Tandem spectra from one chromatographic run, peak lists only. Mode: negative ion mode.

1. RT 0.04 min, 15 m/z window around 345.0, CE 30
> 50 %: 310.924 / 180.965 / 220.928 / 266.935
15–50 %: 238.939 / 146.960 / 177.085 / 222.925 / 282.929 / 174.956

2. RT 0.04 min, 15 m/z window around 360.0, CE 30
> 50 %: 236.906 / 264.901
15–50 %: 326.903 / 196.943 / 308.890 / 280.896 / 174.956 / 146.960 / 234.944 / 167.956

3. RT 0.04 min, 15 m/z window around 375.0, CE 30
> 50 %: 174.955 / 146.961
15–50 %: 91.756 / 255.877 / 222.923 / 148.956 / 104.983 / 108.182 / 156.894 / 181.823

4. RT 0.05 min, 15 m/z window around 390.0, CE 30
> 50 %: 146.960 / 174.955 / 104.983 / 120.960 / 148.955 / 262.936 / 118.965
15–50 %: 164.927 / 130.983 / 326.274

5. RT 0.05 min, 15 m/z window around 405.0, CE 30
> 50 %: 148.956 / 146.960 / 174.955 / 120.961 / 278.915 / 222.925 / 250.920
15–50 %: 91.762 / 164.926 / 323.825

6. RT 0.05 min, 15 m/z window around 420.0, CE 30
> 50 %: 146.960 / 174.955
15–50 %: 130.983
≤ 15 %: 187.556 / 304.913 / 136.932 / 124.227 / 164.928 / 158.838 / 190.919

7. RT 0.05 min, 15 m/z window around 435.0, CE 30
> 50 %: 146.960 / 174.955
≤ 15 %: 304.915 / 382.859 / 354.867 / 410.853 / 326.870 / 118.965 / 103.203 / 242.301

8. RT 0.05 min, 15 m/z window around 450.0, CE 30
> 50 %: 146.960 / 174.955
15–50 %: 429.584 / 168.262 / 274.751 / 99.977 / 125.154 / 307.807 / 135.071 / 152.914

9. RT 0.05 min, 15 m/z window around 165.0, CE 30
> 50 %: 162.838 / 160.841 / 130.982
15–50 %: 102.987 / 136.931 / 164.835 / 126.880 / 138.928
≤ 15 %: 116.927 / 132.980

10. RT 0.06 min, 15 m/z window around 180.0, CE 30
> 50 %: 146.960 / 118.965
≤ 15 %: 174.955 / 154.946

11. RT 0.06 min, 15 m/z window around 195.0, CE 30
> 50 %: 102.947 / 160.841 / 162.838
15–50 %: 102.055 / 61.987 / 150.915 / 139.112 / 172.885 / 170.937 / 59.012

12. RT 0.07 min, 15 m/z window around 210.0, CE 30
> 50 %: 180.965
15–50 %: 182.963 / 181.966 / 152.970
≤ 15 %: 177.902 / 134.959 / 162.954 / 125.872 / 144.008 / 207.012

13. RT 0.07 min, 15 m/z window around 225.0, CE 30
> 50 %: 196.943 / 182.954
15–50 %: 202.886 / 184.875 / 138.964 / 178.932 / 211.133 / 154.959 / 198.939 / 184.950

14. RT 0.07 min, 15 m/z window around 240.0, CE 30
> 50 %: 150.914
15–50 %: 168.926 / 116.927 / 146.960 / 212.916 / 194.927 / 104.983 / 174.955 / 212.937 / 216.909

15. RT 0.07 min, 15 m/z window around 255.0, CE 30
> 50 %: 219.845 / 210.904 / 221.841 / 146.960 / 255.232 / 238.899 / 212.900
15–50 %: 174.955 / 232.947 / 104.983

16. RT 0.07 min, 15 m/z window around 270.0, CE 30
> 50 %: 146.960 / 174.955
15–50 %: 118.965 / 248.924 / 130.983 / 164.926
≤ 15 %: 136.931 / 180.955 / 138.927 / 104.983

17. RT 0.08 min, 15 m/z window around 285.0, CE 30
> 50 %: 146.960 / 174.955 / 130.982
15–50 %: 120.961 / 148.956 / 158.977 / 118.965
≤ 15 %: 102.987 / 250.920 / 214.926

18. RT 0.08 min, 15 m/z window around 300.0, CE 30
> 50 %: 146.960 / 174.955
≤ 15 %: 118.965 / 214.926 / 136.931 / 164.926

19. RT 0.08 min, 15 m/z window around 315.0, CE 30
> 50 %: 146.960
15–50 %: 174.955 / 290.880
≤ 15 %: 150.953 / 313.111 / 146.938 / 102.947 / 118.964 / 187.063 / 191.531

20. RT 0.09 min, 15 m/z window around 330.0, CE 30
> 50 %: 146.960
15–50 %: 174.955 / 91.756 / 191.144 / 94.286 / 101.770 / 83.395 / 95.064 / 65.467 / 63.449

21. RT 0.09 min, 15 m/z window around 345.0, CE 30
> 50 %: 310.924 / 180.965 / 146.960 / 91.761 / 238.938 / 266.934 / 220.927
15–50 %: 282.926 / 239.382 / 292.959

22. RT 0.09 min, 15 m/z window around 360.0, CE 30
> 50 %: 264.902 / 326.902
15–50 %: 236.906 / 146.961 / 91.755 / 196.943 / 280.897 / 286.706 / 323.445 / 119.210

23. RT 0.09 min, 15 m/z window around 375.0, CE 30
> 50 %: 146.960 / 252.879 / 250.920 / 174.955 / 222.924
15–50 %: 148.956 / 236.882 / 78.528 / 78.720 / 94.267

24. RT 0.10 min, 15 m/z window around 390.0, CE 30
> 50 %: 146.960 / 174.955 / 148.956 / 91.755
15–50 %: 120.961 / 164.926 / 104.983 / 132.978 / 365.205 / 59.888

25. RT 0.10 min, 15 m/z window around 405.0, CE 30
> 50 %: 148.956 / 146.960 / 174.954 / 120.961 / 278.914
15–50 %: 222.925 / 136.931 / 164.926 / 250.919 / 138.928

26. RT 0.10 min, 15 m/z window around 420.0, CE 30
> 50 %: 146.960 / 174.955
15–50 %: 91.755
≤ 15 %: 130.982 / 164.926 / 356.574 / 394.875 / 185.310 / 170.154 / 118.965

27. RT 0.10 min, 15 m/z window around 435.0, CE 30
> 50 %: 146.960 / 174.955
≤ 15 %: 382.860 / 304.914 / 118.964 / 114.931 / 184.641 / 83.508 / 208.150 / 75.695

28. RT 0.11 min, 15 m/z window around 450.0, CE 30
> 50 %: 146.960 / 174.955
15–50 %: 258.193 / 243.119 / 125.160 / 102.577 / 147.197 / 69.741 / 50.730 / 54.770

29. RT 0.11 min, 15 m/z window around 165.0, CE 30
> 50 %: 162.838 / 160.841 / 130.982 / 102.987 / 136.931
15–50 %: 164.835 / 126.880 / 132.980 / 138.928
≤ 15 %: 116.927

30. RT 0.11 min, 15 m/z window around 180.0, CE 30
> 50 %: 146.960 / 118.965
≤ 15 %: 174.955 / 154.946 / 134.987

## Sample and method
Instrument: Thermo Q Exactive Orbitrap
Study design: Affinity purification of His-tagged E. coli essential enzymes and transcription factors overexpressed in E. coli, followed by LC-MS of co-purified endogenous small molecule ligands. Each bait protein was pulled down from cells grown in terrific broth, with standard mixes run for compound identification.
Run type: standard
Method: negative ion mode, C18 reversed phase
Material: small molecule standard mixes
Run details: sample source: standards (STD); chromatography: Reversed phase; Thermo Hypersil GOLD aQ C18 (100 x 2.1mm,1.9um)
Dataset: The native small molecule interaction landscape of transcription factors and essential enzymes in E. coli
Accession: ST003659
